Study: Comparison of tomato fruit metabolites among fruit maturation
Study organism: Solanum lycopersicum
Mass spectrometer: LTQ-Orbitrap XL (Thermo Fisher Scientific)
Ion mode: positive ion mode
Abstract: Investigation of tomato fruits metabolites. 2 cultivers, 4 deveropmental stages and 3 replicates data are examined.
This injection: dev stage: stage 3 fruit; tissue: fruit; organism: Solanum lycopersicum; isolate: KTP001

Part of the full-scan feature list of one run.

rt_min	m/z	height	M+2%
0.74	157.015	7.4e5	-
0.74	183.963	6.8e5	-
0.74	171.067	6.7e5	-
0.74	184.960	6.1e5	-
0.74	129.020	5.2e5	-
0.74	175.045	4.4e5	-
0.76	110.009	3.5e7	17
0.76	147.113	7.1e6	-
0.76	111.010	5.3e6	4
0.76	130.086	3.3e6	-
0.78	203.223	8.4e5	-
0.78	129.139	6.0e5	-
0.78	160.181	4.9e5	-
0.78	112.087	3.9e5	-
0.83	222.988	7.6e6	-
0.83	256.982	2.7e6	-
0.83	208.973	2.7e6	-
0.83	147.076	1.3e6	-
0.83	189.160	1.3e6	-
0.83	224.986	1.1e6	-
0.83	164.074	8.1e5	-
0.83	194.033	3.8e5	-
0.85	185.032	1.2e7	-
0.85	167.022	4.8e6	-
0.85	175.119	3.7e6	-
0.85	130.050	3.4e6	-
0.85	171.017	1.2e6	-
0.85	168.006	1.1e6	-
0.85	223.972	9.4e5	-
0.85	187.030	7.7e5	-
0.85	296.066	4.9e5	-
0.87	219.027	1.4e7	6
0.87	142.027	6.1e5	-
0.89	104.071	5.7e7	-
0.89	104.107	2.4e7	-
0.89	446.187	6.6e5	-
0.91	104.107	1.1e7	-
0.91	381.079	1.0e7	6
0.91	161.092	6.3e5	-
0.91	490.177	5.2e5	-
